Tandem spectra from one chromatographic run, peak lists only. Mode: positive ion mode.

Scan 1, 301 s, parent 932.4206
91.0557 3
95.0503 2
103.0555 4
104.0633 4
105.0714 9
115.0559 4
123.0456 5
126.0237 11
131.0509 21
132.0588 28
133.0304 5
133.0664 9
137.0615 4
146.0389 3
151.0408 3
160.0540 12
161.0253 4
161.0618 33
163.0413 3
165.0569 3
167.0724 3
175.0775 5
177.0570 6
179.0363 5
180.0803 3
191.0728 6
192.0808 23
207.0313 9
210.0903 3
337.2564 3
367.0854 29
387.1104 2
399.1111 7
417.1230 100
462.2715 4
480.2821 9

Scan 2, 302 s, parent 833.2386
91.0554 3
95.0503 5
103.0554 5
104.0636 6
105.0713 11
115.0556 4
123.0458 4
131.0509 30
132.0587 41
133.0303 8
133.0665 12
146.0379 3
149.0619 4
151.0407 3
160.0540 15
161.0258 5
161.0618 38
162.0694 3
163.0413 4
165.0567 3
167.0726 5
175.0773 6
177.0571 8
179.0372 5
179.0725 4
180.0802 8
182.0964 3
191.0724 6
192.0807 27
193.0883 4
207.0314 14
221.0460 3
367.0857 46
387.1126 7
399.1124 16
417.1231 100

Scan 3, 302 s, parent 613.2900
55.0551 6
67.0552 5
79.0551 5
81.0710 11
93.0710 7
95.0867 11
105.0713 8
107.0869 10
108.0128 5
109.1026 7
119.0870 11
126.0236 78
131.0873 9
133.1030 7
143.0874 8
145.1033 10
147.1183 8
157.1033 12
159.1188 16
171.1189 11
183.1194 8
185.1347 11
199.1508 14
208.0667 16
209.1350 25
211.1507 6
213.1664 13
225.1665 5
227.1461 19
227.1819 10
319.2457 21
337.2566 34
462.2728 100
480.2836 51
498.2943 41
516.3045 17

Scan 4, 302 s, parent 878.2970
103.0556 3
104.0635 3
105.0710 5
115.0555 2
123.0456 3
131.0509 14
132.0587 17
133.0301 2
133.0668 5
137.0618 2
149.0613 2
160.0543 10
161.0250 2
161.0618 25
167.0726 2
177.0571 4
179.0360 4
179.0720 2
180.0807 5
191.0723 3
192.0806 17
193.0885 3
207.0313 8
367.0853 21
399.1118 3
417.1230 100
462.1800 3

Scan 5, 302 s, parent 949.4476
70.0661 4
81.0708 3
95.0872 3
103.0553 4
104.0633 4
105.0713 9
107.0867 3
123.0454 3
126.0239 24
131.0507 18
132.0588 24
133.0298 4
133.0664 8
137.0607 3
147.1177 3
149.0619 3
160.0540 12
161.0617 27
165.0574 3
167.0723 5
175.0778 4
177.0573 6
179.0368 3
179.0723 4
180.0804 4
191.0720 4
192.0806 25
207.0316 6
337.2574 3
367.0859 26
399.1124 5
417.1228 100
462.2737 10
480.2832 31
498.2948 4
577.5859 3

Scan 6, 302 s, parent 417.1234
79.0553 4
91.0554 5
95.0504 8
103.0555 10
104.0634 11
105.0348 3
105.0713 22
115.0557 10
123.0458 12
131.0509 63
132.0587 64
133.0303 12
133.0666 17
146.0379 4
149.0617 4
160.0540 26
161.0254 8
161.0618 56
163.0410 6
165.0571 6
167.0727 7
175.0779 9
177.0570 15
179.0367 8
179.0726 5
180.0806 9
191.0728 11
192.0806 52
193.0883 6
207.0315 14
209.0470 4
210.0921 5
367.0857 100
387.1118 4
399.1122 12
417.1223 29

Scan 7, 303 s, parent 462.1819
95.0503 3
103.0556 6
104.0632 4
105.0713 11
115.0558 5
119.0507 3
121.0667 2
123.0455 6
131.0510 29
132.0587 33
133.0301 7
133.0664 9
147.0457 2
149.0618 2
160.0540 13
161.0250 4
161.0616 36
165.0566 3
167.0721 3
175.0776 5
177.0568 5
179.0363 5
179.0723 2
180.0811 3
191.0726 7
192.0805 28
193.0885 4
207.0317 11
209.0841 3
210.0919 2
263.0557 2
367.0853 46
387.1099 4
399.1125 17
417.1228 100

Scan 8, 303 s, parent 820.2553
95.0503 4
102.0477 4
103.0556 5
105.0712 10
115.0558 4
119.0507 3
123.0460 6
130.0434 11
131.0509 42
132.0588 27
133.0299 6
133.0666 10
137.0617 4
145.0669 8
146.0384 4
147.0457 12
149.0617 4
150.0697 6
160.0537 11
161.0256 6
161.0619 38
162.0696 33
163.0413 5
175.0776 4
177.0574 6
179.0359 7
180.0803 6
191.0719 5
192.0805 21
207.0313 20
209.0477 8
337.0746 18
367.0859 27
387.1118 91
399.1124 6
417.1230 100

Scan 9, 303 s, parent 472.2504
108.0458 6
120.0825 4
121.0902 2
124.0771 9
138.0931 6
168.0677 7
180.1042 100
303.1744 21
347.1641 29
472.2507 8

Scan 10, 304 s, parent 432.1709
81.0708 3
91.0554 4
95.0506 5
95.0866 2
102.0475 5
103.0556 6
105.0713 5
107.0508 2
119.0505 4
121.0666 2
123.0459 2
130.0432 17
131.0509 30
133.0665 4
137.0611 3
145.0667 11
147.0095 3
147.0459 17
150.0691 7
161.0618 11
162.0695 39
163.0408 4
163.0772 5
179.0362 6
207.0314 13
209.0471 9
221.0628 5
249.0573 3
263.0579 3
266.0632 3
337.0745 25
357.1005 6
369.1013 10
387.1118 100
390.7526 3

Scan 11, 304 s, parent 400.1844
55.0550 3
67.0553 3
69.0345 2
69.0709 13
71.0866 3
81.0710 13
85.0295 5
91.0553 3
95.0866 4
105.0716 3
108.0125 7
109.0662 7
121.0665 7
123.1184 4
126.0236 100
135.0826 3
137.0615 56
139.1134 7
149.0616 4
149.0984 5
151.0769 4
163.0780 15
177.0933 66
187.0761 2
188.2175 2
189.0934 7
191.1092 7
201.0933 3
247.1712 5
257.1570 11
264.1291 8
275.1679 20
276.1286 3
329.2149 3
368.0880 2
400.1817 4

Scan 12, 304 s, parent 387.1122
91.0554 7
95.0503 10
102.0477 19
103.0555 12
105.0714 8
119.0507 8
120.0223 4
123.0458 9
130.0431 36
131.0509 68
133.0303 6
133.0666 6
135.0458 8
137.0617 6
145.0668 26
147.0459 40
149.0249 4
149.0615 7
150.0694 15
161.0254 7
161.0618 24
162.0696 100
163.0412 9
163.0774 11
179.0360 14
207.0314 25
209.0472 16
221.0628 8
229.0519 4
249.0579 9
263.0566 5
266.0606 4
337.0746 71
357.1012 9
369.1007 18
387.1117 58

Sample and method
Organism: Mus musculus
Mass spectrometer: Q Exactive
Study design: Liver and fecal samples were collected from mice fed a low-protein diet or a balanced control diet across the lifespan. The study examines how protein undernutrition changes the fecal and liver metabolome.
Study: Undernourished Mouse Metabolomics Protein Restriction
